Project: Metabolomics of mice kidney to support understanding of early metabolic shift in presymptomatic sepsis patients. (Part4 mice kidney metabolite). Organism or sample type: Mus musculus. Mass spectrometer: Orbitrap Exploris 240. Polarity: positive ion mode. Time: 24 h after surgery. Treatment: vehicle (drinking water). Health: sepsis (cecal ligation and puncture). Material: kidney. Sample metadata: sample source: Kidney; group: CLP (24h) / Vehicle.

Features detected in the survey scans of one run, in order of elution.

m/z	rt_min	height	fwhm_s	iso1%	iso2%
789.179	7.02	8.2e5	4	59	-
113.060	7.02	8.1e5	4	-	-
901.838	7.02	7.6e5	4	-	-
844.965	7.02	6.8e5	3	-	-
423.275	7.02	6.5e5	3	-	-
589.826	7.02	6.4e5	3	-	-
845.131	7.02	6.0e5	3	-	-
724.684	7.02	4.6e5	3	-	-
672.821	7.02	4.4e5	3	-	-
646.360	7.02	4.0e5	3	-	-
627.751	7.03	1.6e6	4	-	-
522.792	7.03	1.3e6	4	69	-
747.421	7.03	1.1e6	3	-	-
747.219	7.03	1.0e6	3	-	-
522.625	7.03	1.0e6	3	136	-
800.406	7.03	1.0e6	3	126	-
788.932	7.03	7.6e5	3	96	-
747.623	7.03	7.2e5	3	-	-
227.212	7.03	6.3e5	3	-	-
540.341	7.03	6.3e5	4	59	-
797.164	7.03	6.0e5	3	64	-
747.019	7.03	5.5e5	3	-	-
317.125	7.03	4.9e5	5	-	-
638.134	7.03	3.8e5	3	-	-
801.603	7.03	3.6e5	3	-	-
778.424	7.03	3.3e5	3	199	-
914.825	7.03	3.3e5	3	-	-
630.354	7.04	2.1e6	4	-	-
376.225	7.04	1.9e6	6	21	-
529.330	7.04	1.6e6	3	53	-
299.140	7.04	1.4e6	3	-	-
525.128	7.04	1.1e6	3	60	-
630.554	7.04	1.1e6	3	-	-
823.936	7.04	8.7e5	3	68	-
441.308	7.04	8.6e5	5	-	-
398.208	7.04	7.5e5	3	-	-
445.288	7.04	7.2e5	3	-	-
816.135	7.04	7.1e5	3	-	-
750.767	7.04	6.9e5	3	103	-
824.188	7.04	6.9e5	4	-	-
914.491	7.04	6.3e5	3	-	-
524.961	7.04	5.5e5	4	-	-
688.895	7.04	5.3e5	4	-	-
792.936	7.04	5.2e5	3	-	-
463.289	7.04	5.0e5	3	-	-
549.793	7.04	4.9e5	3	-	-
447.264	7.04	4.7e5	3	-	-
816.468	7.04	4.0e5	3	-	-
792.684	7.04	3.9e5	3	77	-
588.333	7.05	1.5e6	3	76	-
203.121	7.05	1.2e6	3	-	-
187.090	7.05	1.2e6	3	-	-
741.414	7.05	1.1e6	3	64	-
525.295	7.05	9.4e5	3	-	-
111.117	7.05	5.7e5	3	-	-
745.378	7.05	3.4e5	3	116	-
559.345	7.06	8.7e5	3	-	-
467.302	7.06	8.3e5	3	-	-
512.345	7.06	5.6e5	5	-	-
311.143	7.07	1.9e6	3	-	-
676.881	7.07	1.2e6	4	-	-
708.361	7.07	9.2e5	3	-	-
676.630	7.07	8.5e5	3	112	-
325.222	7.07	7.3e5	5	-	-
709.029	7.07	6.1e5	3	-	-
697.416	7.07	5.9e5	3	52	-
486.272	7.07	4.2e5	6	-	-
387.260	7.07	3.4e5	3	-	-
721.233	7.08	1.1e6	3	-	-
407.229	7.08	9.2e5	3	-	-
721.066	7.08	7.5e5	3	-	-
789.853	7.08	5.3e5	3	-	-
865.277	7.08	5.1e5	3	-	-
677.383	7.08	5.0e5	3	-	-
865.078	7.08	4.6e5	3	-	-
789.650	7.08	4.5e5	3	-	-
782.109	7.08	4.1e5	3	108	-
894.469	7.08	3.9e5	3	-	-
790.053	7.08	3.5e5	3	-	-
845.967	7.10	2.4e6	3	-	-
449.276	7.10	2.4e6	4	24	-
769.335	7.10	2.4e6	3	-	-
769.061	7.10	2.2e6	3	-	-
845.867	7.10	2.1e6	3	60	-
616.388	7.10	1.9e6	4	120	-
769.426	7.10	1.8e6	3	60	-
845.765	7.10	1.7e6	3	104	-
768.970	7.10	1.6e6	3	-	-
705.139	7.10	1.4e6	3	-	-
705.224	7.10	1.4e6	3	-	-
769.517	7.10	1.3e6	3	61	-
939.851	7.10	1.1e6	3	-	-
471.258	7.10	1.1e6	3	33	-
434.785	7.10	1.0e6	3	-	-
705.057	7.10	1.0e6	3	-	-
756.421	7.10	1.0e6	3	-	-
489.316	7.10	9.3e5	3	-	-
846.468	7.10	9.0e5	3	34	-
939.629	7.10	8.1e5	3	105	-
704.973	7.10	8.1e5	3	124	-
694.640	7.10	7.8e5	3	-	-
664.332	7.10	7.7e5	3	78	-
823.439	7.10	6.8e5	5	-	-
853.439	7.10	6.6e5	3	-	-
769.607	7.10	6.5e5	4	-	-
771.334	7.10	5.9e5	2	-	-
768.880	7.10	5.8e5	4	-	-
504.616	7.10	5.8e5	3	-	-
770.610	7.10	5.6e5	3	-	-
894.068	7.10	5.4e5	3	-	-
845.667	7.10	5.2e5	4	-	-
694.389	7.10	5.1e5	3	133	-
417.250	7.10	4.7e5	3	-	-
894.268	7.10	4.6e5	3	-	-
706.390	7.10	4.3e5	3	-	-
654.730	7.10	4.2e5	3	74	-
771.060	7.10	4.2e5	3	-	-
723.400	7.10	3.8e5	3	-	-
774.146	7.10	3.7e5	3	-	-
648.851	7.10	3.6e5	3	104	-
698.410	7.10	3.5e5	3	-	-
824.963	7.11	2.4e6	3	71	-
825.213	7.11	2.2e6	3	-	-
146.117	7.11	2.2e6	5	-	-
846.167	7.11	2.1e6	3	-	-
86.096	7.11	1.9e6	5	-	-
708.933	7.11	1.5e6	3	86	-
670.381	7.11	1.3e6	3	-	-
350.154	7.11	1.2e6	3	-	-
824.712	7.11	1.1e6	3	-	-
825.714	7.11	1.0e6	3	-	-
812.944	7.11	8.5e5	3	85	-
670.179	7.11	8.5e5	3	-	-
511.328	7.11	8.4e5	3	-	-
837.473	7.11	8.0e5	3	132	-
88.021	7.11	7.5e5	2	-	-
838.223	7.11	7.4e5	3	-	-
940.183	7.11	6.2e5	4	-	-
939.740	7.11	5.9e5	4	127	-
380.218	7.11	4.3e5	2	-	-
827.935	7.11	4.2e5	3	-	-
848.266	7.11	3.9e5	3	-	-
241.204	7.12	2.2e6	3	34	-
819.963	7.12	1.8e6	3	59	-
820.215	7.12	1.4e6	3	-	-
752.679	7.12	1.4e6	3	46	-
838.437	7.12	1.3e6	3	91	-
656.373	7.12	1.3e6	3	-	-
656.173	7.12	1.2e6	3	-	-
785.190	7.12	1.1e6	3	-	-
784.939	7.12	1.1e6	4	61	-
629.083	7.12	1.0e6	3	-	-
656.574	7.12	9.2e5	3	-	-
655.972	7.12	8.6e5	3	-	-
628.832	7.12	8.3e5	3	99	-
819.714	7.12	7.3e5	3	73	-
667.033	7.12	7.1e5	3	64	-
629.370	7.12	6.9e5	3	-	-
748.385	7.12	6.1e5	3	-	-
544.318	7.12	5.4e5	3	-	-
834.943	7.12	4.4e5	4	62	-
785.691	7.12	4.0e5	3	-	-
656.774	7.12	3.8e5	3	-	-
698.908	7.13	1.7e6	3	66	-
724.099	7.13	1.1e6	3	-	-
466.274	7.13	9.8e5	3	-	-
533.340	7.13	7.7e5	3	-	-
752.427	7.13	6.3e5	3	148	-
551.381	7.13	5.8e5	3	-	-
297.158	7.13	5.6e5	4	-	-
534.328	7.13	4.6e5	4	-	-
227.175	7.13	4.5e5	5	-	-
199.180	7.13	3.7e5	5	-	-
159.065	7.14	1.8e6	5	-	-
821.207	7.14	1.5e6	3	159	-
745.745	7.14	8.7e5	3	-	-
673.183	7.14	8.2e5	3	-	-
684.881	7.14	7.6e5	3	45	-
745.576	7.14	7.4e5	3	122	-
429.307	7.14	6.7e5	5	-	-
894.892	7.14	5.4e5	3	-	-
746.079	7.14	5.2e5	3	-	-
229.143	7.14	4.9e5	3	-	-
548.356	7.14	4.1e5	7	-	-
798.200	7.14	3.8e5	3	-	-
708.468	7.14	3.7e5	4	-	-
887.468	7.14	3.7e5	3	-	-
807.203	7.15	1.7e6	3	62	-
806.953	7.15	1.0e6	3	152	-
537.301	7.15	8.7e5	3	-	-
229.227	7.15	8.4e5	2	-	-
750.854	7.15	5.9e5	3	-	-
648.042	7.15	5.5e5	3	158	-
301.162	7.15	4.3e5	3	-	-
335.134	7.15	4.1e5	3	-	-
888.953	7.15	3.3e5	4	-	-
374.229	7.16	2.3e6	3	-	-
396.211	7.16	1.7e6	3	-	-
586.840	7.16	1.3e6	3	63	-
764.744	7.16	1.0e6	3	-	-
757.129	7.16	9.4e5	3	-	-
675.567	7.16	9.3e5	3	-	-
756.879	7.16	8.6e5	3	-	-
455.739	7.16	8.3e5	3	-	-
688.471	7.16	8.2e5	3	-	-
691.092	7.16	6.9e5	3	-	-
688.371	7.16	6.8e5	3	-	-
765.451	7.16	5.8e5	2	-	-
765.078	7.16	5.5e5	3	-	-
675.667	7.16	5.5e5	3	-	-
844.207	7.16	5.2e5	3	-	-
764.635	7.16	4.9e5	3	119	-
844.081	7.16	4.3e5	3	-	-
844.332	7.16	4.2e5	4	-	-
830.554	7.16	3.9e5	3	-	-
688.169	7.16	3.8e5	4	-	-
764.521	7.16	3.6e5	3	-	-
180.102	7.16	3.4e5	8	-	-
358.270	7.17	1.3e6	7	-	-
750.517	7.17	1.2e6	3	-	-
614.839	7.17	1.2e6	3	-	-
865.474	7.17	1.1e6	3	129	-
750.405	7.17	1.0e6	3	-	-
764.856	7.17	9.9e5	3	-	-
823.719	7.17	8.5e5	3	-	-
823.470	7.17	8.5e5	3	-	-
659.176	7.17	8.4e5	3	-	-
750.296	7.17	8.4e5	3	-	-
658.976	7.17	7.3e5	3	-	-
659.378	7.17	7.1e5	3	-	-
577.367	7.17	6.3e5	3	-	-
321.131	7.17	6.0e5	3	-	-
830.356	7.17	6.0e5	3	-	-
151.112	7.17	5.8e5	5	-	-
536.343	7.17	5.5e5	3	-	-
107.085	7.17	5.3e5	5	-	-
688.271	7.17	5.1e5	3	-	-
917.946	7.17	5.1e5	3	-	-
698.145	7.17	5.0e5	3	-	-
750.739	7.17	5.0e5	3	-	-
169.122	7.17	4.3e5	5	-	-
697.896	7.17	4.2e5	3	-	-
223.130	7.17	4.1e5	4	-	-
830.256	7.17	3.9e5	3	-	-
400.221	7.18	1.2e6	3	-	-
688.889	7.18	8.5e5	3	-	-
684.915	7.18	8.1e5	3	-	-
794.653	7.18	6.6e5	3	-	-
680.385	7.18	6.2e5	3	-	-
599.381	7.18	5.0e5	3	-	-
658.775	7.18	4.9e5	3	-	-
477.584	7.18	4.4e5	3	-	-
675.767	7.18	4.2e5	3	-	-
824.222	7.18	3.5e5	4	-	-
843.222	7.19	1.3e6	3	-	-
842.972	7.19	1.3e6	3	-	-
366.237	7.19	1.1e6	3	-	-
672.985	7.19	1.0e6	5	-	-
560.487	7.19	9.1e5	3	-	-
615.355	7.19	8.9e5	3	-	-
842.720	7.19	6.8e5	3	-	-
761.028	7.19	6.1e5	3	-	-
794.854	7.19	5.2e5	3	-	-
845.721	7.19	4.7e5	3	-	-
560.321	7.19	3.9e5	3	-	-
830.457	7.19	3.7e5	9	-	-
839.977	7.21	2.0e6	4	57	-
672.785	7.21	2.0e6	3	-	-
672.183	7.21	1.7e6	3	-	-
415.292	7.21	9.5e5	3	-	-
686.392	7.21	8.7e5	3	-	-
560.654	7.21	8.4e5	3	-	-
743.387	7.21	6.5e5	3	44	-
667.078	7.21	5.6e5	3	-	-
730.415	7.21	3.6e5	3	-	-
698.745	7.21	3.5e5	3	70	-
756.630	7.22	1.9e6	3	-	-
857.986	7.22	1.9e6	4	52	-
756.429	7.22	1.6e6	3	40	-
756.830	7.22	1.5e6	3	-	-
686.791	7.22	1.5e6	3	-	-
619.343	7.22	1.3e6	3	63	-
686.591	7.22	1.3e6	4	-	-
630.860	7.22	1.1e6	3	-	-
630.694	7.22	9.9e5	3	-	-
857.736	7.22	9.6e5	3	141	-
757.030	7.22	8.7e5	3	-	-
686.991	7.22	7.5e5	4	-	-
439.253	7.22	6.1e5	3	-	-
417.271	7.22	5.0e5	3	-	-
687.193	7.22	4.9e5	4	-	-
809.449	7.22	4.6e5	4	-	-
572.494	7.22	4.4e5	3	-	-
273.167	7.22	3.9e5	5	-	-
572.326	7.22	3.8e5	3	-	-
562.571	7.23	1.2e6	3	-	-
759.702	7.23	1.1e6	3	60	-
756.229	7.23	1.1e6	4	-	-
562.321	7.23	9.9e5	3	87	-
759.952	7.23	8.6e5	3	-	-
498.816	7.23	7.9e5	3	-	-
897.995	7.23	7.6e5	3	-	-
825.463	7.23	7.3e5	3	-	-
945.284	7.23	7.2e5	3	-	-
825.212	7.23	6.3e5	3	-	-
862.966	7.23	5.4e5	3	69	-
824.961	7.23	4.2e5	6	-	-
756.753	7.23	3.7e5	3	100	-
177.112	7.24	1.1e6	3	-	-
832.490	7.24	1.0e6	2	-	-
199.094	7.24	9.5e5	3	-	-
103.039	7.24	8.2e5	3	-	-
741.698	7.24	7.8e5	3	-	-
330.239	7.24	7.4e5	4	-	-
964.549	7.24	5.1e5	3	-	-
809.279	7.24	5.0e5	3	-	-
637.429	7.24	4.6e5	3	-	-
741.841	7.24	4.1e5	3	-	-
463.292	7.24	3.8e5	4	-	-
101.060	7.24	3.8e5	6	-	-
633.341	7.24	3.7e5	5	-	-
352.221	7.24	3.6e5	4	-	-
167.107	7.24	3.4e5	17	-	-
621.846	7.25	1.9e6	3	65	-
354.179	7.25	1.3e6	3	-	-
155.047	7.25	1.3e6	3	-	-
366.181	7.25	8.1e5	3	-	-
689.394	7.26	1.4e6	3	-	-
689.595	7.26	1.4e6	3	-	-
689.795	7.26	1.0e6	3	-	-
392.255	7.26	9.9e5	4	-	-
601.371	7.26	9.0e5	2	-	-
613.429	7.26	8.9e5	3	-	-
356.254	7.26	8.2e5	3	-	-
861.240	7.26	8.0e5	3	143	-
689.194	7.26	6.7e5	3	-	-
486.167	7.26	5.3e5	3	-	-
741.983	7.26	5.0e5	3	-	-
689.995	7.26	4.6e5	3	-	-
414.236	7.26	3.6e5	3	-	-
746.929	7.26	3.3e5	5	-	-
675.387	7.27	2.1e6	3	-	-
675.186	7.27	1.9e6	3	-	-
732.423	7.27	1.7e6	3	106	-
843.481	7.27	1.4e6	3	64	-
675.588	7.27	1.4e6	3	-	-
861.491	7.27	1.3e6	3	56	-
88.021	7.27	1.0e6	2	-	-
179.107	7.27	7.5e5	5	-	-
709.077	7.27	5.2e5	3	-	-
181.071	7.27	4.6e5	3	-	-
163.060	7.27	3.6e5	3	-	-
814.445	7.27	3.3e5	6	-	-
211.094	7.28	2.1e6	3	-	-
687.372	7.28	1.1e6	3	-	-
674.986	7.28	1.1e6	3	-	-
151.112	7.28	9.3e5	3	-	-
684.943	7.28	8.4e5	3	-	-
824.645	7.28	8.3e5	3	-	-
687.540	7.28	7.3e5	3	-	-
133.101	7.28	6.9e5	3	-	-
189.112	7.28	6.7e5	3	-	-
171.102	7.28	6.7e5	3	-	-
715.417	7.28	6.4e5	3	-	-
93.070	7.28	6.2e5	3	-	-
123.117	7.28	6.0e5	8	-	-
223.130	7.28	5.8e5	3	-	-
685.229	7.28	5.5e5	3	-	-
562.991	7.28	5.1e5	3	-	-
202.144	7.28	3.9e5	3	-	-
183.102	7.28	3.8e5	14	-	-
769.434	7.28	3.6e5	5	-	-
860.454	7.28	3.6e5	6	-	-
422.265	7.28	3.5e5	3	-	-
231.207	7.29	1.8e6	3	-	-
841.851	7.29	1.2e6	3	23	-
842.053	7.29	1.1e6	3	-	-
842.252	7.29	7.9e5	3	-	-
776.254	7.29	7.2e5	5	-	-
225.043	7.29	6.5e5	3	-	-
824.847	7.29	6.5e5	3	-	-
824.445	7.29	6.3e5	3	-	-
685.089	7.29	5.4e5	3	-	-
841.651	7.29	5.1e5	3	-	-
867.460	7.29	4.7e5	5	-	-
776.097	7.29	4.6e5	7	-	-
702.048	7.29	4.5e5	3	-	-
737.393	7.29	4.0e5	4	-	-
799.269	7.29	3.9e5	3	-	-
715.168	7.29	3.3e5	3	-	-
367.238	7.30	1.7e6	3	-	-
816.925	7.30	5.7e5	3	132	-
819.323	7.30	4.2e5	3	-	-
714.916	7.30	3.5e5	3	-	-
776.358	7.32	4.4e5	3	-	-
227.125	7.33	1.9e6	3	-	-
443.323	7.33	1.9e6	3	-	-
172.133	7.33	1.8e6	4	-	-
101.096	7.33	1.6e6	3	-	-
155.107	7.33	8.9e5	4	-	-
